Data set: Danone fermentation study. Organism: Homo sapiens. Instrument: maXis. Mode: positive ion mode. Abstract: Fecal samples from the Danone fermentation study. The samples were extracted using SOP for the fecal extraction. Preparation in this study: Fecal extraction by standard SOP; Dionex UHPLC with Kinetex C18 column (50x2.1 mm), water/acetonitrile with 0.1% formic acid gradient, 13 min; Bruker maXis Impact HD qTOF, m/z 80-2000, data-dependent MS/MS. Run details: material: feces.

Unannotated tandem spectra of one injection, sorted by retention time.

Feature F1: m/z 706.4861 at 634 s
87.042 : 2, 99.078 : 3, 117.090 : 4, 157.120 : 2, 175.131 : 3, 186.124 : 2, 247.830 : 2, 267.176 : 2, 325.217 : 2, 365.135 : 11, 366.139 : 2, 409.268 : 2, 438.290 : 2, 447.294 : 3, 496.337 : 2, 505.336 : 2, 563.378 : 2, 679.453 : 2, 704.154 : 2, 704.497 : 5, 704.836 : 6, 706.486 : 100

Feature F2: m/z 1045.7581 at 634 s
87.043 : 30, 99.079 : 25, 117.089 : 19, 505.338 : 17, 563.378 : 18, 621.422 : 24, 622.422 : 13, 679.456 : 18, 680.452 : 13, 737.500 : 29, 738.507 : 14, 795.545 : 30, 796.555 : 14, 853.600 : 17, 854.590 : 14, 911.641 : 14, 1024.202 : 26, 1024.718 : 21, 1027.713 : 20, 1043.774 : 21, 1044.232 : 80, 1045.753 : 100

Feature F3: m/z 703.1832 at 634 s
87.043 : 65, 99.079 : 64, 117.090 : 78, 157.121 : 33, 175.134 : 44, 186.125 : 43, 267.176 : 36, 306.208 : 40, 365.136 : 100, 389.251 : 60, 409.269 : 34, 438.290 : 56, 447.292 : 39, 467.313 : 32, 496.328 : 50, 505.338 : 59, 525.354 : 33, 563.373 : 40, 621.423 : 39, 679.460 : 41, 699.484 : 57, 699.980 : 72

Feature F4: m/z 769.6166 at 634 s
149.099 : 3, 175.135 : 5, 283.259 : 4, 284.262 : 5, 337.109 : 5, 430.297 : 3, 445.268 : 4, 573.961 : 4, 699.468 : 4, 706.165 : 4, 706.602 : 6, 707.157 : 3, 712.131 : 3, 734.003 : 5, 765.344 : 3, 765.533 : 6, 765.592 : 8, 765.669 : 4, 766.518 : 4, 766.591 : 12, 767.591 : 8, 769.616 : 100

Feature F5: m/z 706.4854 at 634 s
81.029 : 2, 99.079 : 3, 101.094 : 2, 117.090 : 5, 186.124 : 3, 247.829 : 3, 305.870 : 3, 325.221 : 3, 331.222 : 2, 365.137 : 9, 366.137 : 2, 389.251 : 2, 447.299 : 2, 467.317 : 2, 496.326 : 2, 505.337 : 3, 563.380 : 2, 621.417 : 2, 679.461 : 3, 704.496 : 8, 704.833 : 6, 706.486 : 100

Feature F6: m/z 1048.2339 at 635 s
87.043 : 3, 99.078 : 2, 117.087 : 2, 505.334 : 2, 563.377 : 1, 621.414 : 2, 679.459 : 2, 737.496 : 3, 795.543 : 3, 853.603 : 2, 854.582 : 1, 911.624 : 2, 1023.702 : 1, 1027.709 : 2, 1044.227 : 3, 1044.726 : 3, 1045.254 : 9, 1045.753 : 9, 1046.257 : 9, 1046.359 : 1, 1046.705 : 24, 1048.232 : 100

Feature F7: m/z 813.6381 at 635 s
87.043 : 3, 115.074 : 3, 145.089 : 3, 153.139 : 4, 157.130 : 3, 159.142 : 3, 283.263 : 7, 284.267 : 5, 285.269 : 3, 349.216 : 4, 515.334 : 3, 650.055 : 3, 675.583 : 3, 743.537 : 3, 809.704 : 5, 810.327 : 3, 810.556 : 4, 811.083 : 5, 811.544 : 3, 811.612 : 4, 811.660 : 5, 813.643 : 100

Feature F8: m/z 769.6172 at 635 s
87.043 : 4, 117.089 : 3, 226.948 : 4, 233.174 : 3, 285.269 : 3, 407.299 : 3, 487.285 : 3, 513.377 : 3, 527.348 : 3, 561.367 : 3, 601.337 : 3, 706.146 : 6, 706.596 : 4, 706.827 : 3, 764.190 : 3, 765.513 : 3, 765.582 : 4, 766.477 : 4, 766.601 : 4, 767.517 : 7, 767.596 : 9, 769.615 : 100

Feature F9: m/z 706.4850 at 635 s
99.079 : 2, 117.090 : 3, 186.123 : 3, 215.144 : 3, 233.177 : 1, 244.164 : 2, 267.174 : 1, 302.207 : 1, 305.871 : 2, 325.221 : 2, 365.136 : 7, 366.138 : 1, 389.256 : 2, 438.287 : 2, 447.295 : 2, 467.310 : 2, 505.335 : 1, 525.353 : 1, 679.463 : 3, 704.498 : 6, 704.832 : 6, 706.486 : 100

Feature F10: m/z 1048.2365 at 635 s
81.073 : 1, 87.043 : 1, 157.110 : 1, 175.131 : 2, 447.290 : 2, 505.334 : 1, 563.374 : 2, 621.421 : 2, 679.451 : 1, 737.515 : 2, 796.560 : 1, 853.587 : 3, 911.640 : 2, 969.665 : 1, 1024.205 : 1, 1044.227 : 2, 1044.721 : 4, 1045.256 : 11, 1045.764 : 12, 1046.257 : 5, 1046.703 : 16, 1048.233 : 100

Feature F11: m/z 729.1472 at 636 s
675.444 : 5, 685.435 : 100, 686.441 : 56, 687.442 : 26, 704.961 : 6, 705.466 : 11, 706.157 : 54, 706.231 : 5, 706.488 : 64, 706.815 : 33, 707.153 : 20, 707.843 : 7, 725.149 : 6, 725.492 : 19, 725.590 : 46, 725.830 : 14, 726.163 : 9, 726.494 : 13, 726.599 : 31, 727.407 : 5, 727.478 : 57, 727.606 : 20

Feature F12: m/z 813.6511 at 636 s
175.136 : 2, 258.166 : 3, 283.263 : 9, 307.992 : 2, 429.289 : 3, 446.294 : 2, 481.314 : 2, 706.482 : 4, 706.825 : 3, 737.526 : 2, 744.816 : 3, 763.005 : 2, 791.526 : 3, 797.221 : 3, 808.630 : 2, 809.431 : 3, 809.624 : 2, 809.697 : 2, 810.684 : 3, 811.515 : 4, 811.592 : 5, 813.645 : 100

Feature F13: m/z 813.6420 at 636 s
87.042 : 6, 101.068 : 3, 153.139 : 5, 283.259 : 3, 284.265 : 8, 370.700 : 3, 469.299 : 3, 706.869 : 3, 743.562 : 3, 792.517 : 3, 809.666 : 4, 809.707 : 4, 810.516 : 3, 810.691 : 4, 810.776 : 3, 810.886 : 3, 810.923 : 3, 811.377 : 3, 811.572 : 5, 812.047 : 5, 812.107 : 3, 813.643 : 100

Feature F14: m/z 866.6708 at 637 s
190.053 : 3, 233.078 : 4, 298.977 : 3, 329.140 : 4, 501.313 : 5, 541.499 : 4, 559.533 : 5, 706.224 : 5, 707.525 : 4, 800.501 : 3, 822.947 : 4, 836.809 : 4, 842.223 : 4, 861.906 : 7, 862.273 : 5, 862.641 : 8, 862.944 : 5, 863.281 : 4, 863.581 : 13, 864.566 : 12, 864.632 : 10, 866.671 : 100

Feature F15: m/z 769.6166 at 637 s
97.106 : 3, 101.073 : 8, 223.143 : 4, 455.292 : 4, 459.299 : 5, 471.314 : 4, 487.309 : 7, 631.453 : 4, 634.443 : 4, 636.127 : 4, 707.142 : 4, 728.472 : 4, 733.489 : 4, 765.520 : 4, 765.574 : 6, 765.606 : 9, 766.038 : 4, 766.649 : 6, 767.577 : 4, 767.650 : 6, 767.887 : 4, 769.619 : 100

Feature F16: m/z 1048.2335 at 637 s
87.042 : 1, 99.077 : 1, 117.088 : 1, 389.254 : 1, 505.330 : 2, 563.379 : 2, 621.422 : 2, 679.453 : 1, 679.489 : 1, 737.503 : 2, 795.542 : 2, 853.586 : 2, 911.625 : 1, 969.678 : 1, 1027.720 : 1, 1044.231 : 3, 1044.735 : 2, 1045.254 : 12, 1045.759 : 15, 1046.260 : 8, 1046.717 : 9, 1048.236 : 100

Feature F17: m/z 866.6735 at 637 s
87.043 : 3, 157.117 : 2, 201.126 : 2, 207.126 : 2, 273.159 : 2, 289.204 : 2, 374.921 : 2, 500.313 : 2, 583.423 : 2, 687.126 : 2, 795.590 : 3, 803.218 : 3, 803.565 : 4, 818.578 : 2, 862.599 : 7, 863.536 : 2, 863.598 : 4, 863.692 : 3, 864.593 : 9, 864.672 : 3, 865.113 : 4, 866.673 : 100

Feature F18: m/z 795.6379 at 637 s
117.092 : 17, 175.134 : 23, 233.174 : 17, 244.166 : 14, 255.158 : 13, 305.875 : 15, 363.918 : 22, 383.263 : 19, 438.289 : 12, 467.311 : 22, 505.337 : 13, 525.851 : 14, 563.378 : 30, 612.417 : 14, 679.466 : 13, 706.148 : 12, 706.498 : 13, 737.500 : 16, 747.490 : 13, 792.035 : 15, 793.497 : 73, 795.633 : 100

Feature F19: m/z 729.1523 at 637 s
685.438 : 100, 686.444 : 45, 686.499 : 7, 687.437 : 14, 704.463 : 5, 706.092 : 5, 706.155 : 37, 706.391 : 5, 706.488 : 47, 706.824 : 51, 707.157 : 17, 707.500 : 11, 725.498 : 20, 725.593 : 41, 725.836 : 20, 726.012 : 6, 726.167 : 9, 726.526 : 10, 726.596 : 38, 727.379 : 5, 727.480 : 39, 727.594 : 13

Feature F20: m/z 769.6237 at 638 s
101.071 : 5, 131.034 : 3, 189.163 : 3, 192.192 : 3, 283.258 : 3, 365.140 : 3, 429.257 : 3, 481.326 : 3, 487.320 : 4, 495.842 : 3, 706.829 : 3, 707.820 : 3, 749.500 : 3, 765.601 : 5, 766.501 : 3, 766.606 : 7, 767.466 : 3, 767.602 : 4, 767.643 : 7, 767.792 : 3, 767.868 : 4, 769.618 : 100

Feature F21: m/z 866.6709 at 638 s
87.041 : 2, 101.069 : 2, 159.136 : 1, 207.121 : 2, 366.017 : 2, 500.326 : 2, 581.424 : 2, 624.051 : 1, 705.975 : 2, 802.889 : 2, 803.224 : 3, 803.556 : 2, 822.489 : 2, 841.276 : 2, 862.264 : 3, 862.608 : 4, 863.567 : 9, 863.676 : 3, 864.082 : 1, 864.610 : 5, 864.906 : 2, 866.673 : 100

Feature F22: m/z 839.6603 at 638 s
102.069 : 3, 117.088 : 5, 131.088 : 3, 280.282 : 4, 309.274 : 3, 310.289 : 4, 445.764 : 4, 646.622 : 5, 664.622 : 6, 665.620 : 4, 682.637 : 12, 800.864 : 3, 810.327 : 3, 821.556 : 6, 835.556 : 4, 835.630 : 3, 835.715 : 5, 836.716 : 4, 837.606 : 8, 837.664 : 5, 838.095 : 3, 839.659 : 100

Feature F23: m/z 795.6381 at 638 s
81.031 : 13, 99.079 : 16, 117.090 : 18, 175.133 : 18, 247.828 : 14, 286.859 : 15, 380.246 : 12, 409.267 : 12, 438.288 : 29, 447.295 : 18, 467.300 : 17, 496.331 : 16, 505.330 : 13, 525.353 : 13, 583.396 : 14, 621.428 : 22, 680.469 : 12, 706.483 : 16, 737.510 : 23, 747.494 : 12, 793.492 : 49, 795.630 : 100

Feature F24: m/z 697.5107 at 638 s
81.031 : 84, 99.078 : 88, 101.093 : 45, 117.088 : 100, 157.117 : 48, 175.130 : 59, 186.126 : 74, 206.141 : 49, 244.164 : 65, 247.826 : 65, 267.178 : 65, 305.875 : 47, 387.248 : 46, 389.249 : 48, 438.284 : 78, 438.789 : 47, 447.295 : 73, 467.317 : 75, 496.330 : 49, 554.372 : 61, 621.417 : 50, 695.234 : 69

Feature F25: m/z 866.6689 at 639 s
101.098 : 1, 193.080 : 1, 232.122 : 2, 382.927 : 1, 443.346 : 2, 500.327 : 2, 579.394 : 1, 581.424 : 1, 613.400 : 2, 706.809 : 2, 707.439 : 1, 821.874 : 3, 862.280 : 3, 862.601 : 3, 862.931 : 4, 863.488 : 2, 863.567 : 7, 863.658 : 5, 864.614 : 6, 864.679 : 2, 865.022 : 1, 866.669 : 100

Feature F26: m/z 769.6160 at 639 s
85.098 : 2, 117.090 : 2, 124.097 : 2, 284.270 : 2, 356.955 : 2, 365.145 : 2, 369.231 : 2, 508.015 : 2, 632.937 : 2, 639.484 : 2, 703.523 : 2, 706.151 : 2, 706.811 : 4, 707.850 : 2, 764.849 : 2, 765.576 : 2, 765.656 : 3, 766.500 : 2, 766.616 : 4, 767.506 : 4, 767.571 : 4, 769.618 : 100

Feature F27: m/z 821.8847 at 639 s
87.043 : 22, 139.076 : 6, 255.144 : 6, 363.218 : 6, 466.302 : 9, 533.328 : 6, 543.742 : 6, 706.468 : 9, 786.554 : 10, 802.878 : 20, 803.223 : 46, 803.289 : 7, 803.556 : 15, 803.890 : 12, 818.573 : 14, 818.821 : 6, 818.895 : 7, 819.235 : 7, 819.609 : 14, 819.902 : 38, 820.237 : 33, 821.891 : 100

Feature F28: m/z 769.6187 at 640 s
101.066 : 5, 186.141 : 2, 215.143 : 2, 283.271 : 3, 284.260 : 3, 337.105 : 3, 411.256 : 2, 429.272 : 3, 513.356 : 2, 555.375 : 2, 601.229 : 2, 642.529 : 2, 699.697 : 2, 703.533 : 2, 725.526 : 2, 750.154 : 2, 765.651 : 2, 766.499 : 3, 766.619 : 4, 766.673 : 2, 767.609 : 4, 769.616 : 100

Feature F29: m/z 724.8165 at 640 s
87.042 : 11, 99.082 : 5, 101.069 : 6, 117.085 : 6, 244.160 : 5, 258.162 : 6, 283.265 : 6, 337.104 : 5, 387.222 : 6, 685.435 : 100, 685.504 : 5, 686.441 : 36, 687.446 : 13, 706.150 : 27, 706.484 : 37, 706.825 : 15, 721.494 : 16, 722.204 : 5, 722.450 : 7, 722.496 : 6, 723.154 : 15, 724.818 : 68

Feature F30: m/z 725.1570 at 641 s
87.043 : 20, 115.073 : 7, 244.169 : 12, 337.116 : 10, 430.311 : 8, 540.861 : 7, 587.554 : 7, 683.997 : 7, 685.437 : 100, 686.440 : 41, 687.441 : 10, 706.156 : 45, 706.486 : 48, 706.824 : 21, 707.166 : 11, 716.484 : 10, 721.506 : 12, 721.555 : 8, 722.500 : 19, 723.179 : 14, 723.510 : 24, 725.157 : 98

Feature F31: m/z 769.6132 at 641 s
101.069 : 5, 175.128 : 2, 283.265 : 4, 339.133 : 2, 365.130 : 2, 438.090 : 2, 453.291 : 2, 554.872 : 2, 706.154 : 2, 707.135 : 2, 707.183 : 2, 725.156 : 3, 726.121 : 2, 765.681 : 2, 766.515 : 2, 766.606 : 3, 766.676 : 2, 767.551 : 2, 767.605 : 3, 767.738 : 2, 767.777 : 4, 769.618 : 100

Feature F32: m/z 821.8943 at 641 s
87.043 : 7, 325.213 : 7, 428.779 : 10, 496.329 : 6, 568.384 : 7, 685.414 : 7, 706.483 : 7, 751.572 : 8, 777.664 : 6, 787.041 : 9, 802.887 : 13, 803.213 : 12, 803.562 : 13, 805.015 : 6, 806.548 : 12, 807.251 : 10, 818.919 : 9, 819.250 : 14, 819.587 : 14, 819.918 : 14, 820.240 : 52, 821.891 : 100

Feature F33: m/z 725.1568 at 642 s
81.031 : 6, 87.043 : 12, 99.077 : 6, 117.088 : 10, 273.185 : 4, 685.437 : 60, 686.437 : 19, 687.445 : 7, 705.809 : 5, 706.152 : 30, 706.487 : 31, 706.819 : 21, 707.164 : 12, 707.491 : 4, 721.516 : 11, 721.639 : 6, 721.833 : 5, 722.516 : 8, 723.164 : 23, 723.500 : 28, 723.568 : 6, 725.155 : 100

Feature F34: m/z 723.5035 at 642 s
87.041 : 37, 117.089 : 14, 200.122 : 13, 229.138 : 12, 283.262 : 29, 293.204 : 15, 685.437 : 100, 686.449 : 37, 687.443 : 16, 700.846 : 11, 706.143 : 24, 706.499 : 20, 706.800 : 12, 709.472 : 13, 719.491 : 18, 720.498 : 18, 720.552 : 16, 720.601 : 14, 720.815 : 13, 721.500 : 41, 721.618 : 20, 723.498 : 44

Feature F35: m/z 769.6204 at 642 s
101.068 : 3, 175.101 : 2, 197.118 : 2, 222.123 : 2, 283.264 : 5, 284.267 : 4, 459.197 : 2, 532.008 : 2, 577.861 : 2, 673.191 : 2, 706.489 : 5, 749.491 : 2, 762.399 : 2, 765.647 : 3, 766.509 : 2, 766.650 : 3, 767.016 : 2, 767.515 : 5, 767.606 : 4, 767.787 : 3, 768.027 : 2, 769.618 : 100

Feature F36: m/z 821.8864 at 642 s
87.045 : 13, 145.085 : 7, 229.142 : 7, 475.279 : 8, 481.811 : 7, 561.364 : 7, 621.425 : 8, 622.418 : 8, 706.815 : 7, 802.896 : 20, 803.224 : 22, 803.552 : 19, 803.930 : 7, 806.542 : 10, 812.317 : 7, 818.557 : 12, 818.905 : 10, 819.590 : 7, 819.895 : 14, 820.236 : 22, 820.313 : 9, 821.895 : 100

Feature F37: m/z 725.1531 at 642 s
87.043 : 15, 101.069 : 4, 117.093 : 4, 200.123 : 6, 215.149 : 6, 229.146 : 5, 296.199 : 4, 301.203 : 4, 685.435 : 59, 686.441 : 22, 706.153 : 18, 706.486 : 15, 706.820 : 10, 707.163 : 14, 707.478 : 5, 721.492 : 9, 721.846 : 4, 722.503 : 8, 723.168 : 21, 723.499 : 17, 723.607 : 10, 725.156 : 100

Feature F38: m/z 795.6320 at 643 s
81.028 : 4, 87.042 : 6, 99.079 : 8, 117.090 : 12, 157.123 : 6, 175.135 : 7, 233.173 : 5, 286.859 : 5, 325.221 : 5, 351.231 : 4, 389.249 : 7, 438.285 : 4, 438.791 : 4, 447.292 : 5, 467.313 : 5, 496.334 : 11, 554.881 : 5, 679.464 : 5, 737.503 : 9, 793.430 : 5, 793.493 : 33, 795.631 : 100

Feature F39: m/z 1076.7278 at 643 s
87.043 : 7, 145.079 : 5, 200.119 : 8, 233.172 : 6, 299.197 : 5, 333.218 : 5, 852.459 : 5, 1047.676 : 6, 1047.743 : 16, 1048.217 : 18, 1048.754 : 14, 1052.722 : 9, 1053.224 : 6, 1053.733 : 5, 1061.120 : 5, 1073.240 : 27, 1073.665 : 5, 1073.732 : 17, 1073.788 : 11, 1074.253 : 27, 1074.763 : 21, 1076.744 : 100

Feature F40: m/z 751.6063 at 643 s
366.133 : 6, 471.310 : 8, 700.488 : 7, 706.485 : 7, 706.831 : 7, 707.486 : 9, 714.514 : 7, 725.149 : 10, 725.819 : 7, 726.181 : 8, 748.029 : 6, 748.207 : 11, 748.490 : 19, 748.517 : 18, 748.832 : 11, 749.005 : 7, 749.489 : 25, 749.526 : 20, 749.622 : 9, 749.842 : 21, 749.947 : 15, 751.605 : 100

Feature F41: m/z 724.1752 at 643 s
87.044 : 25, 99.079 : 17, 117.090 : 23, 175.129 : 12, 200.122 : 9, 203.126 : 12, 229.138 : 14, 283.264 : 16, 287.186 : 10, 685.437 : 100, 686.439 : 42, 706.149 : 18, 706.490 : 18, 706.814 : 14, 720.637 : 15, 721.506 : 24, 721.594 : 10, 721.646 : 11, 721.804 : 10, 722.500 : 14, 722.543 : 10, 724.175 : 31

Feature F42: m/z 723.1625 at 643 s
81.029 : 12, 87.042 : 28, 101.067 : 11, 175.133 : 12, 203.126 : 17, 215.145 : 15, 261.166 : 13, 283.260 : 23, 284.266 : 12, 389.247 : 14, 663.450 : 13, 685.434 : 100, 686.431 : 27, 706.156 : 12, 706.494 : 14, 719.494 : 24, 719.596 : 14, 720.152 : 11, 720.634 : 30, 721.497 : 40, 721.587 : 13, 723.166 : 38

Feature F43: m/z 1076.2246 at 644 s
87.043 : 9, 117.090 : 3, 157.124 : 3, 189.948 : 3, 203.135 : 4, 313.204 : 4, 447.308 : 3, 534.331 : 3, 623.414 : 3, 793.521 : 3, 794.722 : 3, 1048.733 : 3, 1052.726 : 3, 1053.233 : 5, 1054.227 : 3, 1071.825 : 3, 1073.238 : 17, 1073.759 : 14, 1074.182 : 3, 1074.267 : 16, 1074.660 : 3, 1076.227 : 100

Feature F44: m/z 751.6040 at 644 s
101.071 : 6, 337.224 : 4, 441.280 : 4, 505.315 : 6, 583.899 : 4, 619.398 : 5, 706.486 : 6, 706.823 : 6, 724.821 : 5, 725.148 : 7, 725.490 : 7, 725.836 : 4, 726.500 : 5, 747.513 : 4, 747.589 : 7, 748.106 : 4, 748.636 : 6, 749.017 : 8, 749.506 : 16, 749.587 : 5, 749.847 : 8, 751.606 : 100

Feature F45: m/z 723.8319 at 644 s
81.030 : 24, 87.042 : 29, 99.078 : 14, 115.074 : 12, 117.089 : 14, 200.112 : 13, 229.143 : 18, 258.162 : 20, 283.265 : 15, 315.203 : 23, 316.204 : 14, 679.453 : 13, 685.435 : 100, 686.437 : 51, 706.154 : 20, 706.480 : 12, 720.498 : 15, 721.507 : 43, 721.574 : 13, 721.626 : 13, 722.180 : 21, 723.832 : 61

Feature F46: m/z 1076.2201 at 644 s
87.043 : 9, 99.087 : 3, 200.115 : 2, 206.146 : 3, 240.169 : 3, 457.276 : 3, 533.324 : 3, 853.553 : 3, 990.120 : 3, 1023.710 : 2, 1024.200 : 3, 1047.733 : 11, 1048.240 : 6, 1053.224 : 5, 1053.727 : 4, 1071.777 : 2, 1072.298 : 5, 1073.264 : 7, 1073.753 : 13, 1074.123 : 3, 1074.246 : 17, 1076.226 : 100

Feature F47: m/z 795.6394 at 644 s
117.089 : 17, 157.120 : 8, 186.122 : 7, 273.186 : 7, 305.863 : 6, 363.912 : 7, 389.254 : 8, 438.294 : 9, 458.300 : 6, 467.308 : 12, 496.326 : 7, 525.353 : 11, 554.868 : 14, 563.380 : 6, 583.392 : 10, 612.426 : 7, 621.419 : 8, 679.453 : 6, 737.493 : 8, 792.547 : 7, 793.492 : 38, 795.631 : 100

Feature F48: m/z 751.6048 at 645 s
87.045 : 4, 286.855 : 3, 366.127 : 3, 469.352 : 3, 496.317 : 3, 669.943 : 3, 706.162 : 6, 706.481 : 10, 725.168 : 5, 725.481 : 12, 725.831 : 4, 726.166 : 3, 726.853 : 3, 747.671 : 4, 748.510 : 7, 748.823 : 4, 749.016 : 6, 749.509 : 15, 749.584 : 4, 749.842 : 7, 749.976 : 4, 751.606 : 100

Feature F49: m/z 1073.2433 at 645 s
87.043 : 63, 198.087 : 20, 203.125 : 31, 204.136 : 28, 338.101 : 20, 706.141 : 32, 725.155 : 25, 738.492 : 23, 749.861 : 25, 972.681 : 21, 1008.259 : 20, 1052.543 : 21, 1052.717 : 21, 1053.216 : 42, 1054.211 : 21, 1054.745 : 26, 1069.709 : 43, 1069.795 : 28, 1070.702 : 21, 1070.782 : 59, 1071.274 : 32, 1073.244 : 100

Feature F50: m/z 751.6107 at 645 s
87.039 : 5, 87.093 : 5, 197.006 : 6, 273.179 : 7, 338.103 : 4, 429.280 : 5, 486.328 : 5, 668.430 : 5, 702.483 : 11, 706.135 : 4, 706.822 : 8, 725.500 : 15, 726.172 : 9, 726.488 : 5, 747.843 : 7, 748.512 : 13, 749.006 : 5, 749.495 : 29, 749.590 : 8, 749.624 : 9, 749.841 : 25, 751.612 : 100

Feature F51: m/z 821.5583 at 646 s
87.044 : 9, 117.089 : 5, 316.210 : 5, 354.262 : 5, 467.317 : 5, 481.325 : 7, 621.417 : 4, 655.535 : 4, 708.469 : 5, 720.192 : 4, 751.572 : 11, 752.564 : 6, 802.891 : 25, 803.245 : 10, 803.551 : 10, 806.541 : 8, 818.255 : 5, 818.569 : 8, 818.591 : 9, 819.581 : 9, 819.897 : 21, 821.552 : 100

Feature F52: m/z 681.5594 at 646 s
337.104 : 45, 338.109 : 12, 365.135 : 100, 366.138 : 23, 663.462 : 5, 678.408 : 7, 679.454 : 4

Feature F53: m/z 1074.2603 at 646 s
87.042 : 80, 145.090 : 26, 175.132 : 21, 203.123 : 20, 237.006 : 15, 258.158 : 17, 319.219 : 19, 341.188 : 19, 706.523 : 27, 1019.435 : 16, 1052.698 : 33, 1053.215 : 34, 1053.642 : 17, 1053.720 : 29, 1054.206 : 20, 1059.430 : 19, 1067.917 : 17, 1070.525 : 18, 1070.735 : 16, 1070.786 : 17, 1071.269 : 19, 1074.258 : 100

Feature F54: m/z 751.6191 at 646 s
145.090 : 25, 203.134 : 24, 309.275 : 32, 365.137 : 25, 394.769 : 27, 431.305 : 28, 561.364 : 26, 725.456 : 53, 725.809 : 41, 725.855 : 39, 726.031 : 34, 726.163 : 78, 726.491 : 35, 747.611 : 38, 748.196 : 25, 748.445 : 36, 748.494 : 43, 748.842 : 32, 749.489 : 100, 749.615 : 30, 749.840 : 96, 749.967 : 33

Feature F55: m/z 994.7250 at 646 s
153.978 : 6, 329.139 : 6, 337.105 : 46, 338.096 : 6, 348.092 : 6, 457.250 : 6, 484.344 : 7, 713.466 : 8, 833.283 : 8, 852.592 : 6, 870.594 : 6, 907.328 : 9, 919.303 : 6, 988.301 : 8, 989.664 : 11, 989.811 : 6, 990.123 : 14, 990.181 : 20, 990.701 : 14, 991.177 : 6, 992.731 : 6, 994.718 : 100

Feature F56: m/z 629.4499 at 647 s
83.084 : 3, 134.116 : 4, 136.121 : 5, 157.124 : 6, 175.142 : 4, 233.076 : 53, 235.159 : 4, 293.708 : 6, 337.097 : 4, 385.185 : 6, 397.332 : 4, 449.247 : 4, 542.129 : 5, 559.508 : 4, 561.322 : 6, 589.041 : 4, 609.407 : 4, 625.597 : 6, 625.908 : 4, 626.451 : 10, 627.447 : 11, 629.454 : 100

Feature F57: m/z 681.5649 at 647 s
337.105 : 46, 338.109 : 8, 365.135 : 100, 366.139 : 26, 367.144 : 5, 663.451 : 6, 678.420 : 7, 681.561 : 28

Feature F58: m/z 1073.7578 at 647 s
87.027 : 39, 87.045 : 100, 99.079 : 63, 145.085 : 27, 175.130 : 42, 203.130 : 57, 309.172 : 29, 381.135 : 28, 475.298 : 45, 621.414 : 55, 679.461 : 37, 706.821 : 32, 726.158 : 41, 778.565 : 42, 795.547 : 41, 853.604 : 33, 1053.172 : 36, 1053.223 : 81, 1053.707 : 45, 1070.780 : 65, 1071.285 : 66, 1071.772 : 66

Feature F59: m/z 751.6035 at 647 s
87.043 : 4, 139.072 : 3, 309.277 : 3, 493.362 : 3, 495.258 : 3, 725.504 : 9, 725.826 : 9, 726.163 : 7, 733.432 : 3, 747.457 : 5, 748.460 : 3, 748.506 : 5, 748.642 : 4, 748.969 : 3, 749.026 : 3, 749.357 : 3, 749.409 : 3, 749.507 : 9, 749.617 : 8, 749.761 : 4, 749.829 : 7, 751.611 : 100

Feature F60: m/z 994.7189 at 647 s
158.965 : 8, 337.104 : 58, 338.102 : 9, 596.903 : 8, 685.508 : 7, 802.912 : 8, 803.557 : 9, 821.569 : 8, 890.953 : 8, 908.639 : 7, 924.997 : 11, 926.187 : 11, 951.172 : 11, 959.625 : 8, 966.200 : 8, 990.193 : 15, 990.690 : 27, 991.011 : 9, 991.180 : 14, 992.200 : 11, 992.715 : 10, 994.728 : 100

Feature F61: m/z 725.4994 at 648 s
87.043 : 8, 99.079 : 4, 101.093 : 2, 117.091 : 5, 175.133 : 3, 244.167 : 4, 273.186 : 3, 447.301 : 2, 467.309 : 3, 563.374 : 3, 621.419 : 3, 685.436 : 21, 686.436 : 11, 687.440 : 6, 706.144 : 3, 706.831 : 2, 722.511 : 3, 723.158 : 9, 723.505 : 8, 723.572 : 3, 723.839 : 13, 725.495 : 100

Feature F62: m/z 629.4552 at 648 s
81.031 : 8, 81.063 : 7, 158.960 : 10, 223.106 : 6, 233.076 : 100, 244.162 : 9, 257.964 : 8, 299.300 : 6, 301.157 : 8, 315.060 : 8, 319.078 : 6, 337.104 : 9, 356.068 : 6, 420.345 : 7, 443.724 : 6, 563.381 : 7, 597.394 : 7, 625.565 : 6, 626.024 : 6, 626.440 : 9, 626.523 : 6, 629.454 : 76

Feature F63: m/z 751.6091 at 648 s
146.120 : 4, 310.297 : 4, 337.103 : 3, 363.905 : 5, 407.327 : 5, 468.196 : 3, 471.314 : 4, 494.488 : 4, 684.240 : 4, 725.497 : 15, 725.834 : 9, 726.166 : 8, 726.485 : 10, 733.481 : 4, 748.506 : 8, 748.574 : 4, 749.422 : 4, 749.502 : 16, 749.553 : 5, 749.636 : 4, 749.837 : 7, 751.609 : 100
